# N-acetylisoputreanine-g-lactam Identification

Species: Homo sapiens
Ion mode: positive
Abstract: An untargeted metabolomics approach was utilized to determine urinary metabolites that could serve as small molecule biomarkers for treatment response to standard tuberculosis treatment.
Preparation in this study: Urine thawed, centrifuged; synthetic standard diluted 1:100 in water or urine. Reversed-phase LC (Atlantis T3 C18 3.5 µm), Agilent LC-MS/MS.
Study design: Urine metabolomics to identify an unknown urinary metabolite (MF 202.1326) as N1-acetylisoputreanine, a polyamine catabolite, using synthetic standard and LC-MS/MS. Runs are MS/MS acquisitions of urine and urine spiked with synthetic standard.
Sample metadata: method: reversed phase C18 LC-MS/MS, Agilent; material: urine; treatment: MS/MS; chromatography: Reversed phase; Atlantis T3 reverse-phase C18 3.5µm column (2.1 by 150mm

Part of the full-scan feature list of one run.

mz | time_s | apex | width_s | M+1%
507.273 | 1951 | 1.1e4 | 18 | -
571.329 | 1952 | 2.4e4 | 10 | 39
525.283 | 1952 | 1.8e4 | 15 | 42
490.277 | 1952 | 1.3e4 | 11 | -
299.206 | 1953 | 1.0e4 | 9 | -
410.289 | 1953 | 1.2e4 | 9 | -
229.151 | 1954 | 2.1e4 | 19 | -
211.137 | 1955 | 3.1e4 | 17 | 15
489.272 | 1955 | 9.7e3 | 13 | -
527.291 | 1955 | 2.0e4 | 10 | -
382.216 | 1955 | 1.9e4 | 7 | -
459.256 | 1956 | 1.4e4 | 13 | -
430.311 | 1956 | 1.4e4 | 9 | -
386.292 | 1957 | 2.3e4 | 8 | -
289.200 | 1957 | 9.8e3 | 26 | -
562.329 | 1957 | 1.5e4 | 10 | 39
605.335 | 1957 | 1.5e4 | 9 | 38
609.337 | 1957 | 1.5e4 | 10 | -
532.318 | 1957 | 1.2e4 | 21 | -
289.196 | 1957 | 9.9e3 | 4 | -
215.166 | 1957 | 9.8e3 | 22 | -
598.332 | 1959 | 1.5e4 | 9 | 42
249.161 | 1959 | 1.3e4 | 9 | -
425.204 | 1959 | 9.6e3 | 5 | -
476.265 | 1959 | 1.1e4 | 15 | -
465.252 | 1960 | 1.6e4 | 10 | -
283.195 | 1960 | 1.2e4 | 21 | -
495.266 | 1960 | 1.1e4 | 12 | -
452.257 | 1961 | 3.0e4 | 13 | -
448.228 | 1962 | 4.6e4 | 8 | -
221.146 | 1962 | 1.1e4 | 3 | 17
362.196 | 1963 | 1.9e4 | 8 | -
449.238 | 1963 | 1.3e4 | 7 | -
237.153 | 1963 | 4.1e4 | 11 | 18
408.236 | 1964 | 1.3e4 | 17 | -
180.071 | 1964 | 9.8e3 | 177 | -
390.266 | 1965 | 1.3e4 | 9 | -
337.215 | 1965 | 1.0e4 | 35 | -
340.203 | 1965 | 9.8e3 | 7 | -
557.329 | 1965 | 2.5e4 | 9 | 37
451.220 | 1965 | 1.6e4 | 15 | -
373.268 | 1965 | 1.5e4 | 7 | -
290.201 | 1965 | 1.1e4 | 10 | -
372.279 | 1966 | 5.1e4 | 10 | -
555.318 | 1966 | 4.7e4 | 9 | 37
255.165 | 1966 | 3.6e4 | 9 | -
295.162 | 1966 | 3.0e4 | 9 | -
195.137 | 1966 | 1.3e4 | 13 | -
299.201 | 1967 | 4.2e4 | 11 | 23
311.203 | 1967 | 1.6e4 | 11 | 26
195.139 | 1967 | 1.3e4 | 5 | -
333.210 | 1967 | 9.8e3 | 11 | -
368.284 | 1968 | 6.5e4 | 9 | -
369.283 | 1968 | 1.9e4 | 7 | -
524.315 | 1968 | 1.1e4 | 11 | -
466.322 | 1969 | 6.0e4 | 8 | 30
158.155 | 1969 | 1.5e4 | 9 | -
356.283 | 1970 | 2.5e4 | 9 | -
430.302 | 1970 | 1.6e4 | 10 | -
482.318 | 1970 | 3.6e4 | 8 | 38
499.340 | 1970 | 2.1e4 | 4 | -
344.284 | 1971 | 4.7e4 | 7 | -
498.278 | 1973 | 2.1e4 | 10 | -
613.367 | 1973 | 1.3e4 | 11 | 44
542.290 | 1973 | 1.3e4 | 5 | -
572.282 | 1974 | 1.2e4 | 9 | -
171.139 | 1976 | 9.7e3 | 11 | -
845.407 | 1977 | 2.4e4 | 9 | 53
791.397 | 1978 | 2.7e4 | 11 | 47
462.289 | 1978 | 1.7e4 | 10 | -
399.189 | 1978 | 1.0e4 | 7 | -
821.408 | 1980 | 2.1e4 | 15 | 70
434.250 | 1981 | 1.1e4 | 18 | -
530.305 | 1982 | 1.3e4 | 13 | -
483.264 | 1982 | 1.0e4 | 9 | -
365.237 | 1982 | 6.2e4 | 9 | 27
531.315 | 1982 | 2.1e4 | 13 | -
558.312 | 1983 | 2.4e4 | 10 | 29
347.226 | 1983 | 1.4e4 | 13 | -
249.156 | 1983 | 1.2e4 | 3 | 19
545.313 | 1984 | 2.5e4 | 13 | 34
413.227 | 1984 | 1.2e4 | 13 | -
315.152 | 1985 | 1.5e4 | 3 | -
267.136 | 1986 | 1.7e4 | 7 | -
185.132 | 1986 | 1.3e4 | 58 | -
223.172 | 1987 | 5.0e4 | 17 | 15
463.246 | 1987 | 1.4e4 | 15 | -
392.284 | 1989 | 2.1e4 | 9 | -
185.130 | 1989 | 1.6e4 | 17 | 13
317.203 | 1990 | 2.1e4 | 11 | -
313.236 | 1990 | 1.9e4 | 7 | 29
239.166 | 1990 | 1.4e4 | 55 | -
565.272 | 1990 | 1.4e4 | 11 | -
295.224 | 1990 | 1.2e4 | 15 | -
585.312 | 1990 | 1.1e4 | 9 | 40
525.284 | 1991 | 2.6e4 | 11 | -
459.259 | 1991 | 2.4e4 | 9 | 36
364.205 | 1991 | 2.1e4 | 13 | -
524.314 | 1991 | 1.7e4 | 9 | -
349.238 | 1991 | 1.5e4 | 11 | 31
